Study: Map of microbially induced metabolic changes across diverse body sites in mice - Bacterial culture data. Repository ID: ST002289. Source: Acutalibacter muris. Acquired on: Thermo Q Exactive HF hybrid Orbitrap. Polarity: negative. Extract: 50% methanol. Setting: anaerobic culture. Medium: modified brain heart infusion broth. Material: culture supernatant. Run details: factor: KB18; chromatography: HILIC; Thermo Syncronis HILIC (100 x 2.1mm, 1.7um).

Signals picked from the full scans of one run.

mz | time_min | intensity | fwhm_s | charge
372.137 | 8.20 | 1.1e4 | 5 | -
445.228 | 8.20 | 1.1e4 | 5 | -
95.025 | 8.20 | 1.1e4 | 4 | -
256.129 | 8.22 | 7.8e4 | 3 | -
355.197 | 8.22 | 7.8e4 | 3 | 1
560.237 | 8.22 | 4.8e4 | 3 | -
343.124 | 8.22 | 1.4e4 | 3 | -
273.108 | 8.22 | 1.4e4 | 3 | -
271.090 | 8.23 | 7.5e4 | 3 | -
374.155 | 8.23 | 6.1e4 | 4 | -
379.170 | 8.23 | 3.2e4 | 5 | 1
704.305 | 8.23 | 2.4e4 | 5 | 1
494.221 | 8.23 | 1.7e4 | 4 | -
182.056 | 8.23 | 1.3e4 | 3 | -
337.150 | 8.23 | 1.2e4 | 3 | -
412.218 | 8.24 | 3.8e4 | 6 | 1
594.250 | 8.24 | 3.8e4 | 3 | -
435.186 | 8.24 | 2.4e4 | 6 | 1
262.085 | 8.24 | 1.6e4 | 3 | -
486.255 | 8.24 | 1.0e4 | 4 | -
302.134 | 8.25 | 8.1e4 | 5 | 1
498.255 | 8.25 | 1.7e4 | 3 | -
429.161 | 8.25 | 1.0e4 | 3 | -
346.160 | 8.27 | 7.3e4 | 8 | 1
318.165 | 8.27 | 6.1e4 | 3 | -
132.867 | 8.27 | 4.3e4 | 4 | -
388.171 | 8.27 | 3.1e4 | 3 | -
477.281 | 8.27 | 3.0e4 | 4 | 1
134.864 | 8.27 | 2.2e4 | 4 | -
502.773 | 8.27 | 2.0e4 | 3 | -
248.959 | 8.27 | 1.6e4 | 8 | -
134.865 | 8.27 | 1.5e4 | 4 | -
144.943 | 8.27 | 1.5e4 | 10 | -
372.187 | 8.27 | 1.2e4 | 4 | -
740.321 | 8.27 | 1.2e4 | 4 | -
224.076 | 8.27 | 1.1e4 | 5 | -
429.197 | 8.27 | 1.1e4 | 13 | -
438.234 | 8.27 | 1.1e4 | 3 | -
323.027 | 8.28 | 6.1e4 | 4 | -
331.161 | 8.28 | 3.8e4 | 4 | 1
171.077 | 8.28 | 2.6e4 | 3 | -
420.197 | 8.28 | 2.2e4 | 5 | 1
100.926 | 8.29 | 3.7e4 | 13 | -
569.291 | 8.29 | 3.2e4 | 3 | -
559.271 | 8.30 | 1.1e5 | 4 | -
257.074 | 8.30 | 3.6e4 | 5 | -
263.069 | 8.30 | 2.7e4 | 4 | -
511.265 | 8.30 | 2.4e4 | 3 | -
573.265 | 8.30 | 1.8e4 | 5 | -
289.012 | 8.32 | 5.7e4 | 2 | -
180.899 | 8.32 | 5.7e4 | 8 | -
406.181 | 8.32 | 4.0e4 | 4 | 1
309.108 | 8.32 | 2.8e4 | 3 | -
216.098 | 8.32 | 2.0e4 | 3 | -
318.129 | 8.32 | 2.0e4 | 4 | -
182.896 | 8.32 | 1.7e4 | 8 | -
407.165 | 8.32 | 1.6e4 | 3 | -
399.270 | 8.32 | 1.5e4 | 3 | -
191.931 | 8.32 | 1.3e4 | 8 | -
470.223 | 8.32 | 1.1e4 | 5 | -
456.244 | 8.32 | 1.1e4 | 7 | -
245.970 | 8.33 | 9.8e4 | 3 | -
290.134 | 8.33 | 8.9e4 | 3 | -
301.150 | 8.33 | 6.4e4 | 3 | -
315.079 | 8.33 | 6.0e4 | 3 | -
332.145 | 8.33 | 5.8e4 | 6 | 1
373.171 | 8.33 | 5.7e4 | 5 | 1
245.042 | 8.33 | 5.6e4 | 2 | -
236.014 | 8.33 | 4.5e4 | 3 | -
514.249 | 8.33 | 4.5e4 | 4 | -
194.905 | 8.33 | 3.9e4 | 4 | -
560.255 | 8.33 | 3.7e4 | 3 | 1
484.239 | 8.33 | 3.3e4 | 6 | 1
88.040 | 8.33 | 3.1e4 | 4 | -
165.018 | 8.33 | 2.8e4 | 3 | -
232.931 | 8.33 | 2.5e4 | 6 | -
245.113 | 8.33 | 2.5e4 | 3 | -
371.192 | 8.33 | 2.3e4 | 3 | -
259.129 | 8.33 | 2.2e4 | 3 | -
61.988 | 8.33 | 2.1e4 | 3 | -
417.197 | 8.33 | 2.0e4 | 4 | -
431.150 | 8.33 | 1.9e4 | 3 | -
500.234 | 8.33 | 1.6e4 | 4 | -
361.171 | 8.33 | 1.6e4 | 4 | -
340.197 | 8.33 | 1.5e4 | 4 | -
296.064 | 8.33 | 1.5e4 | 13 | -
405.197 | 8.33 | 1.4e4 | 4 | -
230.006 | 8.33 | 1.3e4 | 3 | -
433.192 | 8.33 | 1.3e4 | 4 | -
129.019 | 8.33 | 1.2e4 | 4 | -
335.144 | 8.33 | 1.1e4 | 4 | -
543.276 | 8.34 | 1.0e5 | 3 | -
475.202 | 8.34 | 1.0e5 | 3 | -
685.315 | 8.34 | 9.4e4 | 3 | 2
244.986 | 8.34 | 5.9e4 | 3 | -
360.140 | 8.34 | 5.5e4 | 3 | -
463.148 | 8.34 | 4.6e4 | 2 | -
502.213 | 8.34 | 4.3e4 | 4 | -
716.344 | 8.34 | 3.7e4 | 3 | -
380.228 | 8.34 | 3.3e4 | 6 | 1
188.103 | 8.34 | 2.9e4 | 3 | -
173.092 | 8.34 | 2.8e4 | 4 | -
489.200 | 8.34 | 2.4e4 | 3 | -
501.229 | 8.34 | 1.9e4 | 2 | -
663.299 | 8.34 | 1.5e4 | 6 | -
365.155 | 8.34 | 1.4e4 | 3 | -
445.192 | 8.34 | 1.4e4 | 7 | -
458.224 | 8.34 | 1.4e4 | 4 | -
101.072 | 8.34 | 1.3e4 | 4 | -
405.249 | 8.34 | 1.2e4 | 2 | -
295.092 | 8.34 | 1.1e4 | 4 | -
336.857 | 8.35 | 6.0e4 | 4 | -
187.941 | 8.35 | 5.5e4 | 6 | -
428.213 | 8.35 | 4.9e4 | 4 | -
213.048 | 8.35 | 4.4e4 | 3 | -
202.082 | 8.35 | 3.7e4 | 3 | -
172.867 | 8.35 | 3.3e4 | 8 | -
136.909 | 8.35 | 3.1e4 | 8 | -
431.176 | 8.35 | 3.0e4 | 3 | -
258.914 | 8.35 | 2.4e4 | 5 | -
229.082 | 8.35 | 2.1e4 | 3 | -
362.874 | 8.35 | 1.9e4 | 4 | -
390.868 | 8.35 | 1.6e4 | 6 | -
92.920 | 8.35 | 1.4e4 | 6 | -
338.857 | 8.35 | 1.3e4 | 5 | -
349.865 | 8.35 | 1.3e4 | 7 | -
326.828 | 8.35 | 1.2e4 | 5 | 3
272.124 | 8.35 | 1.2e4 | 4 | -
457.192 | 8.35 | 1.1e4 | 4 | -
201.087 | 8.36 | 1.0e5 | 3 | -
126.880 | 8.36 | 8.6e4 | 4 | -
102.948 | 8.36 | 8.2e4 | 4 | -
546.732 | 8.36 | 7.2e4 | 2 | -
160.841 | 8.36 | 6.4e4 | 6 | -
162.838 | 8.36 | 6.3e4 | 6 | -
170.870 | 8.36 | 5.4e4 | 8 | -
371.265 | 8.36 | 5.4e4 | 6 | 1
128.877 | 8.36 | 5.3e4 | 3 | -
604.245 | 8.36 | 4.1e4 | 3 | -
164.835 | 8.36 | 1.9e4 | 6 | -
444.208 | 8.36 | 1.2e4 | 6 | -
613.263 | 8.38 | 3.8e4 | 4 | -
573.250 | 8.38 | 2.3e4 | 4 | -
157.011 | 8.38 | 1.7e4 | 7 | -
304.032 | 8.39 | 9.9e4 | 3 | -
131.046 | 8.39 | 8.5e4 | 4 | -
174.088 | 8.39 | 7.0e4 | 3 | -
243.059 | 8.39 | 6.6e4 | 4 | -
131.082 | 8.39 | 3.8e4 | 3 | -
503.160 | 8.39 | 3.7e4 | 3 | -
628.307 | 8.39 | 2.9e4 | 6 | 1
385.255 | 8.39 | 2.4e4 | 2 | -
547.224 | 8.39 | 2.3e4 | 5 | -
463.265 | 8.39 | 1.6e4 | 3 | -
100.914 | 8.39 | 1.5e4 | 10 | -
252.145 | 8.39 | 1.4e4 | 3 | -
355.172 | 8.39 | 1.1e4 | 3 | -
284.135 | 8.40 | 1.1e5 | 2 | -
232.093 | 8.40 | 4.5e4 | 2 | -
566.748 | 8.40 | 2.7e4 | 3 | 2
188.103 | 8.40 | 2.1e4 | 3 | -
288.119 | 8.40 | 2.1e4 | 4 | -
291.942 | 8.40 | 1.6e4 | 3 | -
335.132 | 8.40 | 1.5e4 | 4 | -
660.308 | 8.41 | 3.9e4 | 4 | 1
586.282 | 8.41 | 3.8e4 | 4 | 1
346.054 | 8.41 | 3.1e4 | 3 | -
327.166 | 8.41 | 2.7e4 | 3 | -
456.208 | 8.41 | 1.7e4 | 5 | -
273.069 | 8.41 | 1.6e4 | 2 | -
519.240 | 8.41 | 1.1e4 | 5 | -
461.187 | 8.43 | 3.9e4 | 4 | 1
318.129 | 8.43 | 2.2e4 | 5 | -
559.268 | 8.43 | 2.0e4 | 4 | -
115.897 | 8.43 | 1.7e4 | 17 | -
746.352 | 8.44 | 7.5e4 | 3 | 1
332.145 | 8.44 | 6.7e4 | 3 | -
171.006 | 8.44 | 2.6e4 | 4 | -
276.119 | 8.44 | 2.3e4 | 7 | -
630.305 | 8.44 | 1.6e4 | 4 | -
145.926 | 8.44 | 1.3e4 | 17 | -
511.322 | 8.44 | 1.2e4 | 3 | -
474.218 | 8.44 | 1.1e4 | 3 | -
210.087 | 8.45 | 9.8e4 | 3 | -
550.213 | 8.45 | 8.5e4 | 4 | 1
366.213 | 8.45 | 7.5e4 | 3 | 1
203.066 | 8.45 | 7.5e4 | 5 | -
357.249 | 8.45 | 7.3e4 | 5 | 1
403.182 | 8.45 | 5.6e4 | 3 | 1
503.160 | 8.45 | 3.7e4 | 4 | 1
676.303 | 8.45 | 2.7e4 | 2 | -
301.129 | 8.45 | 2.2e4 | 3 | -
419.176 | 8.45 | 1.2e4 | 4 | -
549.165 | 8.47 | 1.0e5 | 3 | 1
246.108 | 8.47 | 8.4e4 | 3 | -
464.122 | 8.47 | 7.7e4 | 2 | -
260.087 | 8.47 | 5.1e4 | 2 | -
365.195 | 8.47 | 2.8e4 | 2 | -
435.234 | 8.47 | 2.8e4 | 3 | -
488.198 | 8.47 | 2.5e4 | 5 | -
487.214 | 8.48 | 5.7e4 | 4 | -
385.171 | 8.48 | 2.7e4 | 3 | -
433.192 | 8.48 | 2.4e4 | 3 | -
373.171 | 8.48 | 2.1e4 | 3 | -
304.114 | 8.48 | 1.4e4 | 7 | -
306.129 | 8.48 | 1.2e4 | 3 | -
454.301 | 8.48 | 1.1e4 | 5 | -
547.224 | 8.49 | 7.1e4 | 3 | 2
414.198 | 8.49 | 4.8e4 | 2 | -
367.070 | 8.49 | 4.2e4 | 3 | -
132.867 | 8.49 | 4.1e4 | 3 | -
346.124 | 8.49 | 3.7e4 | 3 | -
460.203 | 8.49 | 3.5e4 | 3 | -
526.249 | 8.49 | 3.3e4 | 3 | 1
320.171 | 8.49 | 3.2e4 | 3 | -
119.924 | 8.49 | 2.1e4 | 17 | -
544.224 | 8.49 | 2.0e4 | 2 | -
115.943 | 8.49 | 1.8e4 | 14 | -
355.233 | 8.49 | 1.3e4 | 4 | -
313.150 | 8.49 | 1.1e4 | 5 | -
253.129 | 8.50 | 8.4e4 | 3 | -
219.061 | 8.50 | 8.2e4 | 3 | -
338.182 | 8.50 | 7.9e4 | 4 | 1
704.327 | 8.50 | 4.7e4 | 2 | -
100.926 | 8.50 | 4.0e4 | 13 | -
368.192 | 8.50 | 3.9e4 | 4 | -
357.176 | 8.50 | 2.0e4 | 4 | -
357.224 | 8.50 | 2.0e4 | 3 | -
273.119 | 8.50 | 1.6e4 | 4 | -
587.266 | 8.50 | 1.5e4 | 4 | -
259.103 | 8.52 | 9.0e4 | 2 | -
395.203 | 8.52 | 7.6e4 | 2 | -
373.207 | 8.52 | 5.8e4 | 3 | -
324.166 | 8.52 | 4.5e4 | 6 | -
311.036 | 8.52 | 3.4e4 | 5 | -
341.145 | 8.52 | 2.2e4 | 3 | -
185.056 | 8.52 | 2.1e4 | 3 | -
343.208 | 8.52 | 2.0e4 | 5 | -
262.103 | 8.52 | 1.9e4 | 4 | -
100.915 | 8.52 | 1.5e4 | 16 | -
115.897 | 8.52 | 1.3e4 | 9 | -
691.232 | 8.52 | 1.1e4 | 4 | -
88.040 | 8.53 | 8.8e4 | 5 | -
358.106 | 8.53 | 8.6e4 | 3 | -
218.077 | 8.53 | 5.9e4 | 3 | -
329.218 | 8.53 | 4.7e4 | 4 | 1
343.233 | 8.53 | 3.4e4 | 4 | -
433.156 | 8.53 | 2.2e4 | 3 | -
487.286 | 8.53 | 2.1e4 | 4 | -
292.114 | 8.53 | 1.9e4 | 2 | -
200.017 | 8.53 | 1.6e4 | 4 | -
115.003 | 8.53 | 1.5e4 | 5 | -
294.157 | 8.53 | 1.4e4 | 3 | -
329.145 | 8.53 | 1.3e4 | 3 | -
396.187 | 8.54 | 2.9e4 | 3 | -
429.197 | 8.54 | 2.7e4 | 3 | -
285.101 | 8.54 | 1.9e4 | 2 | -
346.054 | 8.54 | 1.5e4 | 4 | -
387.234 | 8.54 | 1.5e4 | 4 | -
336.166 | 8.54 | 1.2e4 | 4 | -
229.011 | 8.55 | 9.4e4 | 4 | -
136.891 | 8.55 | 7.2e4 | 7 | -
257.124 | 8.55 | 7.0e4 | 5 | 1
559.234 | 8.55 | 4.6e4 | 4 | 1
171.910 | 8.55 | 3.2e4 | 5 | -
78.959 | 8.55 | 3.2e4 | 4 | -
290.098 | 8.55 | 2.8e4 | 2 | -
238.993 | 8.55 | 2.3e4 | 4 | -
135.894 | 8.55 | 2.2e4 | 8 | -
543.687 | 8.55 | 2.2e4 | 6 | 2
165.018 | 8.55 | 2.1e4 | 5 | -
594.250 | 8.55 | 1.9e4 | 11 | -
453.208 | 8.55 | 1.4e4 | 4 | -
298.150 | 8.55 | 1.4e4 | 2 | -
196.901 | 8.55 | 1.1e4 | 10 | -
371.155 | 8.57 | 1.0e5 | 2 | -
575.229 | 8.57 | 8.8e4 | 3 | 1
260.087 | 8.57 | 7.4e4 | 3 | -
222.048 | 8.57 | 4.3e4 | 3 | -
191.986 | 8.57 | 3.1e4 | 3 | -
415.229 | 8.57 | 2.6e4 | 4 | -
353.054 | 8.57 | 1.7e4 | 4 | -
309.004 | 8.57 | 1.6e4 | 3 | -
329.193 | 8.57 | 1.4e4 | 5 | -
331.124 | 8.57 | 1.4e4 | 7 | -
542.724 | 8.57 | 1.1e4 | 2 | -
549.276 | 8.57 | 1.1e4 | 5 | -
673.266 | 8.58 | 1.0e5 | 3 | 1
253.986 | 8.58 | 8.4e4 | 3 | -
359.228 | 8.58 | 8.0e4 | 4 | 1
276.137 | 8.58 | 7.7e4 | 2 | -
423.161 | 8.58 | 6.1e4 | 3 | 2
420.233 | 8.58 | 5.1e4 | 4 | 1
373.190 | 8.58 | 4.3e4 | 2 | -
688.349 | 8.58 | 3.6e4 | 2 | -
333.140 | 8.58 | 3.3e4 | 3 | -
310.151 | 8.58 | 2.9e4 | 3 | -
215.066 | 8.58 | 2.6e4 | 3 | -
209.997 | 8.58 | 2.6e4 | 3 | -
93.045 | 8.58 | 2.4e4 | 6 | -
155.059 | 8.58 | 2.3e4 | 3 | -
373.219 | 8.58 | 2.1e4 | 5 | -
381.187 | 8.58 | 1.2e4 | 5 | -
114.949 | 8.59 | 7.1e4 | 5 | -
203.928 | 8.59 | 5.9e4 | 9 | 1
128.928 | 8.59 | 4.2e4 | 11 | -
257.065 | 8.59 | 4.1e4 | 2 | -
200.934 | 8.59 | 2.9e4 | 6 | -
159.938 | 8.59 | 2.2e4 | 11 | -
100.914 | 8.59 | 2.1e4 | 7 | -
698.309 | 8.59 | 2.0e4 | 4 | -
451.229 | 8.59 | 1.8e4 | 5 | -
430.229 | 8.59 | 1.2e4 | 7 | -
418.181 | 8.59 | 1.1e4 | 3 | -
261.071 | 8.60 | 1.1e5 | 4 | -
344.090 | 8.60 | 6.6e4 | 3 | -
374.130 | 8.60 | 5.2e4 | 2 | 1
243.061 | 8.60 | 2.2e4 | 4 | -
100.952 | 8.60 | 2.0e4 | 8 | -
84.938 | 8.60 | 1.8e4 | 9 | -
289.114 | 8.60 | 1.7e4 | 3 | -
400.229 | 8.60 | 1.2e4 | 4 | -
488.198 | 8.61 | 9.2e4 | 3 | -
301.187 | 8.61 | 7.5e4 | 4 | 1
372.223 | 8.61 | 4.6e4 | 4 | 1
308.160 | 8.61 | 3.5e4 | 3 | -
335.156 | 8.61 | 2.6e4 | 4 | -
416.250 | 8.61 | 2.0e4 | 4 | -
312.153 | 8.61 | 1.8e4 | 2 | -
502.250 | 8.61 | 1.7e4 | 3 | -
358.208 | 8.61 | 1.2e4 | 5 | -
386.239 | 8.62 | 8.4e4 | 3 | -
161.045 | 8.62 | 6.4e4 | 6 | -
333.058 | 8.62 | 5.8e4 | 3 | -
228.020 | 8.62 | 5.2e4 | 2 | -
306.093 | 8.62 | 4.9e4 | 4 | -
359.192 | 8.62 | 4.6e4 | 3 | -
270.156 | 8.62 | 2.4e4 | 4 | -
168.066 | 8.62 | 2.1e4 | 4 | -
444.172 | 8.62 | 2.0e4 | 2 | -
84.009 | 8.62 | 2.0e4 | 4 | -
402.234 | 8.62 | 1.9e4 | 4 | -
340.161 | 8.62 | 1.7e4 | 4 | -
341.218 | 8.62 | 1.5e4 | 3 | -
473.271 | 8.62 | 1.4e4 | 4 | -
274.176 | 8.62 | 1.3e4 | 2 | -
175.072 | 8.62 | 1.2e4 | 4 | -
412.255 | 8.62 | 1.2e4 | 4 | -
429.245 | 8.62 | 1.1e4 | 3 | -
348.103 | 8.62 | 1.1e4 | 3 | -
290.019 | 8.62 | 1.0e4 | 2 | -
406.218 | 8.64 | 6.7e4 | 3 | 1
373.207 | 8.64 | 5.7e4 | 4 | -
317.145 | 8.64 | 3.5e4 | 4 | -
462.182 | 8.64 | 3.5e4 | 3 | -
224.067 | 8.64 | 3.0e4 | 3 | -
389.130 | 8.64 | 2.8e4 | 4 | -
404.140 | 8.64 | 2.4e4 | 3 | -
147.066 | 8.64 | 2.4e4 | 4 | -
500.282 | 8.64 | 1.9e4 | 3 | -
704.235 | 8.64 | 1.2e4 | 3 | -
322.043 | 8.65 | 6.3e4 | 4 | -
532.235 | 8.65 | 2.0e4 | 3 | -
171.040 | 8.65 | 2.0e4 | 3 | -
677.335 | 8.66 | 1.1e5 | 4 | 1
274.151 | 8.66 | 4.3e4 | 3 | -
172.946 | 8.66 | 2.6e4 | 7 | -
313.187 | 8.66 | 2.2e4 | 5 | -
201.051 | 8.66 | 2.1e4 | 4 | -
259.021 | 8.66 | 1.7e4 | 5 | -
446.260 | 8.66 | 1.6e4 | 3 | -
175.957 | 8.66 | 1.5e4 | 6 | -
219.061 | 8.66 | 1.3e4 | 3 | -
169.952 | 8.66 | 1.3e4 | 10 | -
287.171 | 8.66 | 1.3e4 | 5 | -
161.092 | 8.66 | 1.1e4 | 3 | -
211.083 | 8.67 | 3.7e4 | 3 | -
549.214 | 8.67 | 3.2e4 | 3 | -
260.087 | 8.67 | 3.1e4 | 4 | -
316.059 | 8.67 | 2.9e4 | 3 | -
283.103 | 8.67 | 2.9e4 | 2 | -
300.047 | 8.67 | 2.1e4 | 4 | -
318.129 | 8.67 | 1.9e4 | 4 | -
443.629 | 8.67 | 1.3e4 | 6 | 2
247.056 | 8.67 | 1.1e4 | 3 | -
312.130 | 8.67 | 1.0e4 | 3 | -
375.114 | 8.69 | 9.5e4 | 4 | 1
282.119 | 8.69 | 7.4e4 | 3 | -
260.135 | 8.69 | 6.9e4 | 3 | -
362.049 | 8.69 | 5.5e4 | 5 | 1
469.276 | 8.69 | 4.6e4 | 5 | 1
260.124 | 8.69 | 2.2e4 | 4 | -
487.208 | 8.69 | 2.0e4 | 4 | -
142.928 | 8.70 | 8.5e4 | 7 | -
129.936 | 8.70 | 8.1e4 | 5 | -
145.931 | 8.70 | 6.0e4 | 11 | -
114.988 | 8.70 | 5.4e4 | 3 | -
146.921 | 8.70 | 4.5e4 | 6 | -
226.965 | 8.70 | 3.5e4 | 2 | -
97.931 | 8.70 | 2.7e4 | 6 | -
